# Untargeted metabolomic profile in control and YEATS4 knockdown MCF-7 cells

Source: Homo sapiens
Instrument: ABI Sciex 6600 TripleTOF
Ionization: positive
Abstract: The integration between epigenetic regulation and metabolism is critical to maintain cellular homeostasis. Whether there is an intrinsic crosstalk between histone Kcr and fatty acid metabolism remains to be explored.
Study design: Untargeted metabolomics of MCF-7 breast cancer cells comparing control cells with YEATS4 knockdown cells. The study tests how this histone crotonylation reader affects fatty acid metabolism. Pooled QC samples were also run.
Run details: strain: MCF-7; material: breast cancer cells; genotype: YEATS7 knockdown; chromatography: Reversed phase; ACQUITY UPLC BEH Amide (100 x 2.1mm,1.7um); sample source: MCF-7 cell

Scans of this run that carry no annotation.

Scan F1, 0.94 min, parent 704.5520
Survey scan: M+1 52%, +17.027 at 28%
184.0793, 100.00
704.5518, 54.93

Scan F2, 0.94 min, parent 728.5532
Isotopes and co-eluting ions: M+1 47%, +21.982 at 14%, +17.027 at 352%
71.0773, 2.07
86.1002, 4.14
125.0158, 2.07
165.8149, 2.07
184.0774, 100.00
185.9373, 2.07
563.5121, 4.14
587.5190, 8.28
704.5480, 28.39
728.5523, 79.83

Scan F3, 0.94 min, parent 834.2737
184.0793, 100.00
185.0817, 3.86
281.0635, 2.57
355.0799, 2.57
357.0875, 3.86
430.0970, 2.57
718.4969, 2.57
746.6091, 89.55
832.0325, 3.86
834.2676, 5.14

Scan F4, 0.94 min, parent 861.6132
93.0242, 4.57
104.0965, 4.57
184.0812, 64.28
184.9651, 4.57
185.0798, 9.13
188.9292, 4.57
204.9603, 4.57
230.0241, 4.57
240.2273, 4.57
834.6249, 100.00

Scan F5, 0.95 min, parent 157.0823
71.0512, 14.64
78.0372, 29.27
84.0727, 14.64
97.0713, 14.64
102.0476, 14.64
103.0567, 14.64
116.0121, 14.64
130.0707, 100.00
140.0515, 29.27
157.0818, 29.27

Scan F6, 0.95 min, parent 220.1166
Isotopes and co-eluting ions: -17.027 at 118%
42.0260, 25.00
57.0129, 25.00
80.9250, 25.00
83.0309, 25.00
84.0727, 25.00
130.0707, 50.00
145.0838, 50.00
156.0706, 50.00
157.0836, 100.00
185.0741, 50.00

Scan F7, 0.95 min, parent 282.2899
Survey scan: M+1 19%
41.0415, 56.01
55.0562, 37.33
56.0503, 37.33
60.0446, 37.33
69.0703, 37.33
95.0850, 37.33
109.1080, 37.33
121.1029, 37.33
150.0344, 37.33
282.2900, 100.00

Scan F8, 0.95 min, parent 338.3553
60.0457, 50.00
67.0553, 50.00
71.0832, 50.00
79.9633, 50.00
83.0783, 50.00
87.0482, 50.00
88.9174, 50.00
97.0644, 50.00
101.0619, 50.00
262.3098, 100.00

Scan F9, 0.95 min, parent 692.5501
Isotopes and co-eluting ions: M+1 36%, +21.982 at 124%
130.1060, 3.38
138.9460, 3.38
184.0774, 100.00
248.7886, 6.75
412.8473, 6.75
549.5150, 6.75
551.5165, 6.75
573.1140, 6.75
656.6577, 6.75
692.5506, 51.46

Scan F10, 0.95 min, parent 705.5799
86.0962, 2.29
103.8529, 2.29
104.1094, 3.44
184.0812, 100.00
185.0817, 19.02
309.6642, 2.29
506.0379, 2.29
564.5300, 3.44
692.4803, 2.29

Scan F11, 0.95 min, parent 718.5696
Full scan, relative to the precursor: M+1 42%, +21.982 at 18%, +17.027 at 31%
184.0793, 100.00
577.5231, 4.14
718.5685, 75.15

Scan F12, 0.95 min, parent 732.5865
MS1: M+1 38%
184.0793, 86.52
732.5864, 100.00

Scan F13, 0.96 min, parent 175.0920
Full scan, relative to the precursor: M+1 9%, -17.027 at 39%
44.0496, 11.93
77.0422, 5.53
103.0581, 15.72
104.0549, 11.46
118.0676, 12.08
130.0691, 73.24
132.0480, 100.00
146.0638, 7.82
157.0765, 8.37
158.0679, 10.42

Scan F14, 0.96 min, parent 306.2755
57.0713, 18.08
60.9541, 11.87
62.0706, 11.87
73.0613, 23.73
88.0779, 23.73
200.2057, 91.50
204.1684, 18.08
244.2344, 100.00
288.1308, 35.60
306.2755, 70.61

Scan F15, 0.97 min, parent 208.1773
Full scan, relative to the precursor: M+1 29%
59.0501, 30.01
69.0750, 15.01
79.9356, 15.01
91.0557, 85.41
115.0770, 30.01
117.0710, 45.02
120.0919, 30.01
144.0952, 30.01
192.1416, 45.02
193.1481, 100.00

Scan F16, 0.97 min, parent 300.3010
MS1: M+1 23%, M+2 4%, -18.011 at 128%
55.0541, 20.86
56.0503, 55.52
67.0530, 38.43
69.0715, 26.00
79.0560, 19.30
81.0717, 28.96
93.0716, 19.30
252.2787, 56.05
264.2778, 57.71
282.2876, 100.00

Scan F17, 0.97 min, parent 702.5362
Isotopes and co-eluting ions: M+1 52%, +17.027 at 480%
81.0743, 8.51
82.0668, 5.68
89.0606, 8.51
184.0793, 100.00
252.2765, 11.35
264.2778, 5.68
282.2946, 11.35
311.2589, 5.68
561.5054, 24.87
702.5387, 46.63

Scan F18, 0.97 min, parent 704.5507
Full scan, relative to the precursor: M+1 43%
184.0793, 100.00
704.5516, 65.97

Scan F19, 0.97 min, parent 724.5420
154.9682, 4.34
159.8540, 4.34
184.0774, 96.29
191.1766, 8.68
583.4995, 8.68
625.9038, 8.68
676.7933, 8.68
704.5479, 100.00
706.7057, 8.68
724.5330, 36.35

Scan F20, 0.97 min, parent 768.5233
104.8909, 3.60
184.0793, 100.00
340.3139, 3.60
341.3206, 5.41
408.3081, 3.60
467.4252, 3.60
625.5558, 5.41
626.5474, 11.93
627.5574, 61.90
709.4581, 9.02

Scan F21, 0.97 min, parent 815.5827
161.8896, 10.66
167.9772, 10.66
180.1855, 10.66
184.0793, 75.14
186.0466, 10.66
191.1222, 10.66
627.5715, 53.31
674.5613, 21.33
703.2094, 21.33
768.5837, 100.00

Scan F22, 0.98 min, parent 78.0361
45.0807, 50.00
46.7259, 50.00
47.1235, 50.00
51.0143, 50.00
52.0190, 100.00
60.0305, 50.00
60.3238, 50.00
64.9149, 50.00
65.8091, 50.00
67.3353, 50.00

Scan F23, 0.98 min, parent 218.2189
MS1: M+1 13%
44.0515, 18.63
57.0703, 28.61
70.0702, 70.31
71.0844, 23.28
88.0779, 57.67
106.0876, 27.93
144.0851, 18.63
145.0822, 86.91
147.0592, 23.28
218.2180, 100.00

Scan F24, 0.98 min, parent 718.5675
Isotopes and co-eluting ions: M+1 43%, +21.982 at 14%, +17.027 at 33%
184.0775, 100.00
577.5235, 4.91
718.5690, 83.64

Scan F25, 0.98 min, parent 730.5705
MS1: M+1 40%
184.0794, 97.61
730.5684, 100.00

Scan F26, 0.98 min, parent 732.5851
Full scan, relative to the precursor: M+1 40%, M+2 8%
184.0794, 83.35
730.5684, 3.14
732.5831, 100.00

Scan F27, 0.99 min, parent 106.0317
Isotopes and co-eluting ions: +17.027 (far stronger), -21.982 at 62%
40.9120, 28.56
41.0235, 33.33
50.9370, 33.33
52.0220, 33.33
57.0756, 33.33
66.9955, 33.33
77.0410, 66.65
78.0409, 33.33
91.0545, 100.00
103.0938, 33.33

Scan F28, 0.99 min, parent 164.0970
46.0387, 5.73
56.0493, 5.73
60.9958, 5.73
71.0619, 11.46
80.0513, 48.56
107.0727, 11.46
120.0874, 11.46
121.0550, 17.19
123.0563, 100.00
149.0754, 11.46

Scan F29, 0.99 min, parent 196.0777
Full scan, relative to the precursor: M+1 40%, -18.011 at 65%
45.0373, 27.81
78.0347, 27.81
79.0436, 55.62
80.0526, 27.81
96.0440, 27.81
108.0449, 27.81
111.0337, 27.81
123.0579, 100.00
124.0671, 87.40
133.0415, 55.62

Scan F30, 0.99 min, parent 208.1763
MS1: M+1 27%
45.0354, 4.53
59.0491, 9.05
69.0715, 6.79
91.0558, 42.55
117.0742, 6.79
120.0859, 9.05
190.1638, 6.79
192.1457, 12.82
193.1522, 25.00
208.1741, 100.00

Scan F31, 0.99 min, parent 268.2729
59.0524, 21.81
69.0739, 10.91
72.0844, 21.81
73.0313, 10.91
91.0558, 21.81
95.0521, 10.91
111.9477, 10.91
136.0688, 100.00
208.1781, 72.71
250.2695, 21.81

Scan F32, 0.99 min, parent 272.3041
56.0493, 40.92
57.0713, 27.27
58.0672, 54.54
69.0692, 27.27
71.0868, 27.27
75.0276, 40.92
79.0573, 27.27
104.0793, 27.27
254.2583, 27.27
272.3023, 100.00

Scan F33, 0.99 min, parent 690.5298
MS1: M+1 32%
131.0696, 8.17
135.0935, 8.17
151.9652, 8.17
170.0144, 8.17
184.0794, 100.00
199.9951, 8.17
205.8124, 8.17
237.1790, 8.17
334.8093, 16.35
549.5186, 73.14

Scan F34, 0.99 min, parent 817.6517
150.0138, 30.87
175.1338, 30.87
184.0756, 100.00
185.0761, 30.87
429.1215, 30.87
442.8248, 30.87
549.5054, 61.74
676.5818, 30.87
690.5590, 30.87
762.5533, 77.20

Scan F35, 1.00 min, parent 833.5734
184.0775, 100.00
185.0818, 12.87
356.0793, 2.26
817.6199, 3.78

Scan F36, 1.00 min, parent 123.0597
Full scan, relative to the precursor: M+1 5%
53.0406, 10.85
78.0360, 39.01
80.0526, 100.00
123.0595, 13.50

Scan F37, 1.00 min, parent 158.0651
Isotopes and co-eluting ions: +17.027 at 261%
53.0406, 11.33
77.0411, 2.05
78.0360, 43.73
80.0514, 100.00
96.0440, 2.20
103.0582, 4.10
123.0595, 21.11
130.0676, 15.60

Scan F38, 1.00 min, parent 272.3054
56.0493, 17.08
58.0651, 25.61
69.0727, 17.08
71.0868, 17.08
75.0265, 49.19
100.1162, 25.61
104.0751, 25.61
236.2515, 25.61
254.2652, 25.61
272.3094, 100.00

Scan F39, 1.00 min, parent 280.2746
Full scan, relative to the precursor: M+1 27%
41.0415, 3.96
57.0713, 25.93
58.0726, 13.95
67.0553, 5.94
79.0561, 5.94
101.0620, 7.92
149.0292, 96.24
150.0311, 100.00
201.0480, 13.29
202.0576, 28.17

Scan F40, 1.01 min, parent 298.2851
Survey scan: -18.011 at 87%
55.0542, 64.94
56.0503, 46.29
69.0704, 27.05
81.0731, 51.81
93.0731, 29.52
95.0878, 45.34
109.1052, 32.76
136.0672, 70.46
262.2623, 34.11
280.2703, 100.00

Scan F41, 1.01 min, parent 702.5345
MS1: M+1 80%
60.0708, 2.05
74.0521, 4.10
111.0604, 2.05
184.0795, 100.00
339.2704, 4.10
414.8376, 4.10
503.3170, 4.10
547.4979, 4.10
561.5061, 24.39
702.5284, 44.97

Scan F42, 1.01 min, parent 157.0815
41.0307, 9.36
42.0279, 4.68
43.0231, 4.68
44.0384, 4.68
61.9390, 9.36
68.0545, 9.36
70.0656, 9.36
79.0586, 9.36
103.0539, 9.36
130.0676, 100.00

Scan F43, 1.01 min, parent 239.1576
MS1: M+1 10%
44.9016, 5.18
45.0344, 100.00
59.0513, 10.37
69.0307, 5.18
70.0656, 5.18
81.0782, 5.18
87.0457, 5.18
89.0607, 32.84
152.0761, 15.55
165.0685, 10.37

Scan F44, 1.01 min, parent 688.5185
160.8027, 3.06
168.8273, 3.06
170.9393, 3.06
184.0795, 15.31
280.2774, 9.19
357.0826, 6.12
430.1033, 6.12
452.2973, 6.12
482.5376, 6.12
547.4946, 100.00

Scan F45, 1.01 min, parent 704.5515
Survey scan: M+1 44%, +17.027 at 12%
184.0795, 100.00
704.5488, 57.76

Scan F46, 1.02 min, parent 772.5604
184.0814, 100.00
704.5450, 15.91

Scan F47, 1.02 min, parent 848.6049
50.0433, 3.73
184.0776, 53.12
281.0591, 7.46
451.0817, 7.46
549.5090, 7.46
677.4890, 7.46
772.6186, 100.00
821.5309, 7.46
830.5949, 11.19
831.6119, 7.46

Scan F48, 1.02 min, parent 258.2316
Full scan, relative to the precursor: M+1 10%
41.0388, 25.93
45.0354, 38.89
84.0831, 64.79
86.0976, 38.89
91.0558, 100.00
105.0739, 51.86
117.0742, 51.86
144.0852, 38.89
159.1194, 38.89
258.2290, 64.79

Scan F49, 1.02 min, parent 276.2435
57.0703, 34.16
84.0818, 62.40
86.0989, 40.41
91.0558, 54.00
100.1120, 15.60
105.0724, 83.74
117.0711, 100.00
119.0885, 27.91
159.1176, 28.08
258.2245, 80.62

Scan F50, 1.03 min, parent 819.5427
91.0531, 9.49
105.0739, 9.49
117.0757, 9.49
125.0002, 9.49
184.0794, 100.00
185.0838, 14.24
258.2290, 9.49
678.5756, 28.81
764.5688, 18.99
801.5651, 29.15

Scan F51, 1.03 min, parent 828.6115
184.0813, 100.00
185.0780, 15.38
250.8836, 15.38
299.9218, 15.38
645.7594, 15.38
730.5875, 15.38
769.4963, 30.77
792.4912, 15.38
796.5120, 15.38
819.5942, 38.45

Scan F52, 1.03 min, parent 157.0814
42.0351, 8.70
44.0515, 5.71
69.0739, 5.71
80.0488, 5.71
97.1088, 5.71
103.0567, 8.70
123.0563, 8.70
130.0708, 100.00
140.0549, 14.40
157.0802, 21.74

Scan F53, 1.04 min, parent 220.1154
55.0542, 8.11
130.0644, 38.99
145.0788, 27.03
146.0673, 12.35
156.0690, 12.35
157.0854, 100.00
158.0875, 20.46
159.0945, 16.21
185.0799, 54.05
203.0816, 20.46

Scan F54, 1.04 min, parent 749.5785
43.0591, 7.07
45.0344, 7.07
70.0350, 7.07
125.0081, 7.07
157.0802, 7.07
184.0794, 100.00
185.0780, 36.03
186.0851, 21.89
187.0814, 7.07
731.5716, 10.77

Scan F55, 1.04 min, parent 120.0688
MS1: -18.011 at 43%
41.0388, 2.71
42.0361, 33.59
43.0213, 8.14
52.0210, 2.71
56.0514, 8.14
60.0480, 100.00
65.0395, 8.14
70.0103, 2.71
77.0423, 5.43
92.0523, 2.71

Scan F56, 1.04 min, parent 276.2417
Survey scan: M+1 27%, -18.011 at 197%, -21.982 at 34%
57.0713, 21.08
84.0818, 88.57
86.1002, 21.08
91.0572, 54.10
105.0710, 66.36
117.0727, 72.75
119.0901, 21.08
143.0916, 21.08
159.1212, 21.08
258.2268, 100.00

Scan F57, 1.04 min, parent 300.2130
45.0335, 53.96
56.0514, 25.20
67.0565, 31.49
69.0704, 62.50
79.0561, 25.20
89.0620, 100.00
93.0704, 25.20
133.0919, 25.20
252.2813, 39.72
282.2832, 56.84

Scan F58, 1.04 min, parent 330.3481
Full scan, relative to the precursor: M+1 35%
45.0335, 25.00
57.0713, 25.00
79.9986, 25.00
85.1042, 25.00
93.0677, 25.00
95.0864, 25.00
98.9847, 100.00
106.0862, 50.00
282.2903, 75.00
330.3525, 100.00

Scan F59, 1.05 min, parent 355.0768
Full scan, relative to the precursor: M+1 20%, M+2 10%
79.0573, 6.86
141.0797, 13.72
153.0065, 27.44
169.0666, 20.59
261.0302, 100.00
273.1031, 13.72
274.1144, 13.72
275.0575, 13.72
330.3499, 13.72
355.0777, 27.44

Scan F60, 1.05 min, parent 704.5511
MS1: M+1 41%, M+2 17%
184.0795, 100.00
704.5488, 62.89

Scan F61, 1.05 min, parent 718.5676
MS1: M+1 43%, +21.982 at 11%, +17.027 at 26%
184.0795, 100.00
577.5339, 2.82
704.5526, 5.33
718.5693, 88.48

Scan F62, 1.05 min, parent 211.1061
42.0342, 3.01
43.0194, 3.01
51.9653, 3.01
55.0573, 3.01
57.0352, 3.01
105.0739, 6.03
108.0508, 6.03
184.0967, 9.04
194.0772, 12.05
211.1063, 100.00

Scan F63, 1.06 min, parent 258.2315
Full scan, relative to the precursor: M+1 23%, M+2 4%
70.0667, 100.00
84.0818, 20.53
86.0989, 15.41
89.0607, 15.41
91.0545, 25.68
105.0725, 15.41
117.0758, 42.80
144.0903, 20.53
159.1212, 15.41
258.2336, 31.79

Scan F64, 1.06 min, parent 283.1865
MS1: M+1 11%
45.0345, 79.98
45.9768, 20.00
71.0691, 20.00
81.0706, 20.00
89.0620, 100.00
95.0878, 20.00
114.9656, 60.01
136.0656, 39.99
253.2756, 39.99
267.0291, 39.99

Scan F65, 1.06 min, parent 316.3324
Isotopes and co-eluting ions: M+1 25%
43.0563, 2.94
57.0745, 4.42
70.0656, 4.42
71.0892, 2.94
88.0767, 9.88
102.0932, 4.42
106.0847, 7.36
256.1128, 4.42
298.3225, 24.82
316.3354, 100.00

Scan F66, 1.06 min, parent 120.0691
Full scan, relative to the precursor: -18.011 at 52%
42.0369, 36.23
43.0222, 4.54
56.0534, 6.81
60.0468, 100.00
60.9947, 2.27
65.0463, 2.27
70.0337, 4.54
74.0593, 4.54
77.0360, 4.54
103.0553, 4.54

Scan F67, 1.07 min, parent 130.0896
70.0667, 100.00
77.0397, 11.04
103.0567, 9.18

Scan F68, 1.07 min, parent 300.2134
45.0344, 38.77
56.0492, 11.24
57.0713, 9.00
67.0564, 9.00
69.0703, 9.00
89.0606, 100.00
133.0869, 24.35
252.2788, 29.49
264.2802, 11.15
282.2829, 21.01

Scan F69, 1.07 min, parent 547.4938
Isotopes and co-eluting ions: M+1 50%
67.0541, 32.57
81.0718, 32.57
89.0619, 32.57
95.0904, 32.57
111.1195, 16.28
115.0695, 16.28
137.1364, 32.57
237.2308, 32.57
541.0188, 32.57
547.4875, 100.00

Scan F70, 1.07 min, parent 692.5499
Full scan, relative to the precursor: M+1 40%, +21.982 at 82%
184.0793, 100.00
185.0798, 3.35
325.7906, 3.35
343.9429, 3.35
551.5132, 5.02
674.6819, 3.35
692.5580, 47.92

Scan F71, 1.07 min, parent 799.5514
136.0654, 28.56
148.9621, 14.28
158.1351, 14.28
160.8631, 14.28
184.0851, 100.00
185.0875, 14.28
186.0754, 14.28
235.0798, 28.56
692.5654, 71.42
781.5972, 28.56

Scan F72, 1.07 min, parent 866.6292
184.0793, 41.19
185.0856, 27.45
195.0160, 27.45
305.2189, 27.45
606.1375, 27.45
629.6929, 27.45
725.5776, 100.00
781.5854, 27.45
799.5963, 41.19
800.4350, 27.45

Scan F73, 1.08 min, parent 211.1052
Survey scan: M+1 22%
60.9925, 50.00
82.0669, 50.00
95.8870, 50.00
98.9916, 50.00
135.0918, 50.00
137.1084, 50.00
152.0985, 50.00
166.0339, 50.00
184.0984, 100.00
194.0790, 100.00

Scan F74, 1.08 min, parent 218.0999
43.0627, 3.23
70.0667, 6.47
74.0267, 9.70
95.0863, 6.47
118.0722, 6.47
144.0851, 6.47
145.0804, 100.00
146.1896, 6.47
147.0660, 6.47
174.1920, 6.47

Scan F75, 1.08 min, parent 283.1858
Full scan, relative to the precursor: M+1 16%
45.0363, 100.00
66.0601, 50.00
85.1003, 50.00
89.0606, 100.00
93.0757, 50.00
114.9670, 50.00
145.0804, 100.00
151.1312, 50.00
155.0593, 50.00
156.8934, 50.00

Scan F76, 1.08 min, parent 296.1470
47.0059, 15.05
57.0670, 15.05
59.0502, 45.17
67.0553, 15.05
87.0429, 30.10
89.0659, 15.05
101.0648, 15.05
149.0273, 30.10
150.0791, 100.00
190.1423, 30.10

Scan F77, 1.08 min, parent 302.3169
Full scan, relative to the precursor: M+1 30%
43.0590, 17.58
45.0363, 17.58
46.0416, 17.58
57.0723, 17.58
67.9443, 17.58
150.0826, 35.16
159.1335, 35.16
171.1045, 35.16
284.3101, 35.16
302.3188, 100.00

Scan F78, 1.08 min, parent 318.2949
42.9328, 6.11
57.0734, 12.23
70.0678, 12.23
88.0779, 24.46
114.0721, 12.23
148.0886, 12.23
256.2723, 100.00
282.2853, 12.23
300.3038, 18.34
302.3286, 12.23

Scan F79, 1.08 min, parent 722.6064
125.0033, 12.93
184.0793, 75.98
185.0875, 38.77
186.0888, 12.93
256.2678, 12.93
318.3078, 12.93
359.2738, 12.93
361.2905, 12.93
364.2590, 12.93
722.5977, 100.00

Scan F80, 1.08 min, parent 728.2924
104.1108, 2.30
184.0793, 100.00
587.5225, 3.06
669.4611, 2.30

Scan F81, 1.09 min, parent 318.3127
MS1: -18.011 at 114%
69.0715, 7.65
70.0656, 10.19
88.0806, 16.02
102.0960, 16.38
256.2725, 100.00
270.2932, 12.74
282.2713, 16.63
288.2981, 46.73
300.3089, 10.19
318.3106, 74.76

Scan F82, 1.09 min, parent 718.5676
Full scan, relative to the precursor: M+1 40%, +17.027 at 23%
86.0989, 2.18
184.0795, 100.00
577.5303, 3.09
718.5691, 72.90

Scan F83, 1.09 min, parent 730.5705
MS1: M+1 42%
184.0795, 89.11
730.5685, 100.00

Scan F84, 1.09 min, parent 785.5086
184.0795, 64.94
185.0819, 3.74
663.4680, 2.29
730.5685, 100.00

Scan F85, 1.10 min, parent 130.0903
70.0679, 100.00
77.0423, 9.45

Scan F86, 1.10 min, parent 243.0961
67.9189, 7.64
68.0580, 7.64
70.0691, 100.00
77.0386, 15.27
78.0385, 7.64
92.0590, 15.27
130.0820, 15.27
161.0843, 30.54
172.0914, 38.18
198.0779, 22.91

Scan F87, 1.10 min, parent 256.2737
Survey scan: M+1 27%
45.0335, 91.94
57.0703, 8.62
58.0683, 5.75
71.0904, 5.75
84.0483, 5.75
89.0607, 100.00
102.0931, 5.75
133.0902, 8.62
207.7627, 5.75
211.1104, 5.75

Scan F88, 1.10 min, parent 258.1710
57.0745, 7.82
70.0656, 100.00
84.0844, 19.56
91.0598, 11.73
105.0724, 11.73
117.0712, 11.73
119.0916, 7.82
144.0869, 33.89
155.0261, 7.82
157.0802, 7.82

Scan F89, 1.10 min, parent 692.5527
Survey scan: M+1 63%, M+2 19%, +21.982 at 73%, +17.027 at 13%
184.0795, 100.00
289.7436, 2.62
509.4743, 2.62
512.5305, 2.62
551.5104, 5.25
640.4563, 2.62
692.5475, 39.72

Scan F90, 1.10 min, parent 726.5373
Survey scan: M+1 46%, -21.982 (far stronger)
86.0963, 4.10
184.0795, 44.43
429.4419, 4.10
498.3193, 4.10
543.4540, 10.25
557.8687, 4.10
585.5251, 6.15
667.4631, 10.25
692.5549, 10.25
726.5363, 100.00

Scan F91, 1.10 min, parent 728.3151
86.0989, 2.79
184.0776, 100.00
587.5195, 2.79
726.5211, 3.75

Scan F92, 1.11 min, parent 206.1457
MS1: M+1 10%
56.0166, 10.17
58.0683, 20.34
59.0502, 20.34
74.0279, 20.34
76.0769, 100.00
85.0692, 20.34
95.0549, 20.34
119.0624, 20.34
182.8136, 20.34
188.1362, 20.34

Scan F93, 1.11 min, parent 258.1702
44.0524, 7.58
57.0734, 15.16
58.0683, 7.58
70.0655, 100.00
71.0868, 7.58
76.0769, 7.58
91.0518, 15.16
105.0695, 15.16
144.0868, 91.36
157.0801, 15.16

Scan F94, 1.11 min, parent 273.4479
57.0734, 33.33
59.0707, 33.33
70.0690, 100.00
83.0501, 66.65
88.0792, 100.00
93.0717, 66.65
94.0981, 33.33
102.0860, 33.33
115.8638, 33.33
144.0817, 100.00

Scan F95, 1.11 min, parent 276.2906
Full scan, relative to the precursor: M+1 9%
57.0702, 9.32
70.0679, 7.14
71.0702, 5.91
88.0779, 23.54
89.0805, 13.73
90.0821, 5.59
103.0938, 5.59
106.0890, 11.82
258.2786, 15.26
276.2917, 100.00

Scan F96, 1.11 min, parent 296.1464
55.9893, 15.97
59.0502, 15.97
87.0456, 31.93
99.0447, 15.97
101.0634, 15.97
107.0902, 15.97
149.0291, 50.20
150.0844, 69.97
258.2854, 15.97
276.2870, 100.00

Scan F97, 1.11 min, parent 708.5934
131.0632, 7.14
165.9779, 7.14
169.0281, 7.14
172.0545, 7.14
174.9441, 7.14
184.0813, 100.00
185.0818, 38.43
186.0831, 21.42
187.0871, 7.14
204.2488, 7.14

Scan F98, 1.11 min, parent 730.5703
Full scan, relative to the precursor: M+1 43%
184.0794, 98.93
730.5682, 100.00

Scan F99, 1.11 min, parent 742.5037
184.0813, 44.68
601.5447, 5.15
730.5682, 100.00

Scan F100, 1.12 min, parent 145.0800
55.9672, 15.97
62.9284, 100.00
85.0808, 15.97
86.0337, 15.97
91.0611, 15.97
103.9675, 15.97
118.0723, 15.97
128.0511, 31.93
129.0454, 15.97
129.9698, 15.97
